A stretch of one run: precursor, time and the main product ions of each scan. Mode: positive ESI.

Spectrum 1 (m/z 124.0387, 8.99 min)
124.039:999
115.962:93
113.959:61
99.949:37
81.070:58
80.044:50

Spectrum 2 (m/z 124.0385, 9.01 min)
124.038:999
114.023:73

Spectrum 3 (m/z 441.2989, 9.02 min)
441.301:999
439.361:62
439.242:23
422.277:69
421.271:172
315.277:21
314.280:161
313.276:562
246.191:21
219.176:34
201.165:23
201.053:81
189.168:20
184.048:33
183.041:426
155.010:84
135.118:22
133.100:21
127.015:96
98.984:33
95.084:21
85.101:27

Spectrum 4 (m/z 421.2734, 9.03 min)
421.279:172
419.315:72
419.235:232
374.757:72
374.263:250
363.171:84
335.184:95
253.204:68
243.143:82
216.138:85
204.145:68
204.103:122
203.180:76
201.165:72
183.041:999
161.132:140
155.010:350
149.134:108
138.085:66
123.046:71
121.104:102
121.064:108

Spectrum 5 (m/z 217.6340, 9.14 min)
216.097:57
215.134:104
206.125:999
198.133:57
197.119:668
177.021:55
175.095:45
169.975:64
167.021:372
165.985:111
153.127:59
150.139:46
150.024:63
149.134:136
149.012:474
131.001:538
109.097:48
107.084:70
98.974:57
95.086:79
82.978:46
81.068:154

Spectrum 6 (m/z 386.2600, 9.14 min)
386.261:999
384.250:46
361.214:62
343.194:38
338.209:37
337.207:87
323.265:30
319.194:27
277.212:41
243.145:26
210.125:31
209.119:169
200.112:34
185.133:34
181.104:55
167.020:29
149.014:74
131.001:102
124.123:32
120.066:35
109.068:33
95.084:44

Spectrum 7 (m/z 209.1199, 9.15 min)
209.118:999
200.115:102
181.101:354
180.993:118
172.102:232
172.033:134
168.081:126
150.070:102
149.015:232
143.991:90
133.098:90
132.086:83
131.001:342
125.987:94
121.102:98
120.083:126
119.084:138
114.059:134
98.973:110
94.071:87
83.047:90
82.070:126

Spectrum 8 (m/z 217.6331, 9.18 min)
215.136:33
206.848:50
206.124:999
203.093:34
197.121:908
186.999:34
179.144:40
167.027:79
165.106:41
150.019:40
149.014:171
135.115:83
131.001:217
123.114:40
119.090:40
115.854:41
112.987:44
109.099:55
107.082:75
95.086:67
91.052:38
81.068:34

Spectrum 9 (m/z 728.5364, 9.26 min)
552.402:36
551.898:111
551.398:172
378.270:166
377.267:999
375.265:33
374.761:141
374.260:269
337.207:62

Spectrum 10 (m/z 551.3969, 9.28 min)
551.398:111
376.755:36
375.763:40
375.261:75
374.761:389
374.259:999
355.216:37
338.204:32
337.206:155
319.196:69
197.121:89
184.073:186
149.012:83
147.117:33

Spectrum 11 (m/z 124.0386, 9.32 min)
124.038:999
116.967:37
115.964:62
96.043:32
83.059:46
80.049:38

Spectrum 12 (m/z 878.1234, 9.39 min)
587.422:85
586.924:74
586.420:475
585.916:241
585.415:999
471.347:111
443.378:126
442.378:275
441.373:846
424.373:155
423.365:545
405.355:93
393.359:90
365.328:77
313.267:148
217.190:71
189.162:110
177.168:122
175.146:101
165.162:78
163.146:86
145.048:253

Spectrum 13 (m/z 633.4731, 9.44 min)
633.474:972
631.439:36
631.340:32
630.412:34
584.432:31
449.998:32
419.694:39
401.112:31
353.199:30
345.145:38
338.238:104
337.235:999
334.343:31
320.246:32
319.227:157
313.178:33
280.312:30
277.130:30
205.207:35

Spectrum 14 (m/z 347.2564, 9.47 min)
347.258:999
345.325:122
345.255:44
334.195:61
331.212:61
330.308:50
329.062:66
328.327:86
323.678:53
319.711:58
313.972:47
313.283:86
312.220:44
305.210:72
304.684:72
280.885:69
257.156:61
243.212:69
191.116:69
177.131:58
125.100:64
123.120:75

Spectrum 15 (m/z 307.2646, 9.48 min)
307.266:999
305.252:166
265.228:122
265.150:142
263.227:154
253.126:122
241.122:126
226.168:130
197.157:191
184.136:118
179.144:179
163.110:357
151.117:130
139.108:183
135.116:187
123.118:199
122.102:118
118.920:158
109.098:219
106.074:126
97.104:264
81.068:256

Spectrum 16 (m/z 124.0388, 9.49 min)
124.037:999
116.970:42
96.046:67
81.067:62
80.045:82

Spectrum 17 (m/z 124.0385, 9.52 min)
124.040:999
79.034:57

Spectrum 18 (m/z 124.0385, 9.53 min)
124.086:896
124.039:999
124.014:47
123.093:84
123.056:129

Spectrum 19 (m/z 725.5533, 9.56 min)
725.555:999
723.498:16
723.457:15
722.509:26
721.505:23
704.896:14
689.455:16
672.877:14
618.286:16
524.860:15
423.291:25
400.233:14
395.225:15
383.316:14
347.198:16
337.187:14
321.160:13
313.275:14
251.031:19
187.147:17
133.082:13
106.063:15

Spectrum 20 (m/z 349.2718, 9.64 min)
349.273:999
347.338:17
347.246:21
337.205:20
331.213:29
315.241:24
313.269:15
313.206:37
303.236:15
295.192:19
292.680:14
281.261:15
239.896:13
239.230:22
180.105:14
151.109:16
147.115:17
131.002:16
112.027:31
95.083:20
95.048:19
81.069:15

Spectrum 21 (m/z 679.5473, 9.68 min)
354.271:110
353.267:999
351.226:31
350.274:178
349.271:585

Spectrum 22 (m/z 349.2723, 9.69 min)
349.273:999
347.352:13
347.254:12
331.287:13
331.221:16
329.247:9
328.227:6
315.210:6
314.279:6
313.269:18
313.206:16
295.193:16
267.096:9
239.238:18
187.149:7
173.130:6
161.132:9
153.094:7
149.135:6
133.101:9
107.912:6
91.053:14

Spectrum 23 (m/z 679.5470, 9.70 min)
677.489:32
354.272:118
353.267:999
351.231:38
350.273:203
349.272:622

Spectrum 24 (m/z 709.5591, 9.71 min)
383.168:35
380.287:221
379.283:868
377.272:34
354.271:213
353.268:999
350.304:31
350.277:49
349.274:81

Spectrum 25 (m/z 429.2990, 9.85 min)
429.299:999
427.297:189
415.294:41
393.329:30
389.316:30
386.209:53
343.194:40
327.278:45
325.290:29
212.265:30
210.127:31
183.036:36
172.124:33
167.086:37
166.088:127
162.949:36
120.079:53
120.053:28
105.068:33
103.058:28
83.086:27
82.071:27

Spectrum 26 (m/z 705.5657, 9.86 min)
380.288:33
379.282:164
351.281:35
350.276:221
349.272:999

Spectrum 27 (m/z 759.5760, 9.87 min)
579.434:49
404.286:132
403.283:999
379.285:209
265.253:31
184.074:171

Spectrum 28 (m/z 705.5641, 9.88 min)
379.282:172
351.282:51
350.276:214
349.272:999

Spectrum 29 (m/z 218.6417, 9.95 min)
217.102:438
216.135:223
207.133:999
207.100:57
198.136:175
167.020:298
160.122:61
154.935:118
153.162:123
153.098:61
149.022:118
141.055:92
135.118:118
133.155:53
132.004:114
131.001:521
124.084:127
109.098:123
99.083:149
97.099:70
95.078:123
83.085:311

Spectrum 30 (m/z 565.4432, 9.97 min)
565.444:999
563.504:67
563.447:28
562.492:99
562.425:43
562.387:30
550.354:48
547.339:77
406.770:37
385.267:52
383.354:73
295.222:58
293.212:49
281.074:59
269.225:28
265.254:78
184.074:202
170.152:41
155.011:71
145.087:208
140.071:32
104.105:122

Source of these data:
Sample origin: Mus musculus
MS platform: maXis
Preparation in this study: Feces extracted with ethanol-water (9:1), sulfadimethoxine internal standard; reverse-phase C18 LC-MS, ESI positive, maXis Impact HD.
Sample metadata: strain: C57Bl/6; antibiotics: none; time: 11 months; method: reverse phase C18, ESI positive, maXis Impact HD; treatment: normal chow diet; health: NASH, adenomas, no IgA; extract: ethanol-water (9:1); genotype: Iga knockout; material: feces
Data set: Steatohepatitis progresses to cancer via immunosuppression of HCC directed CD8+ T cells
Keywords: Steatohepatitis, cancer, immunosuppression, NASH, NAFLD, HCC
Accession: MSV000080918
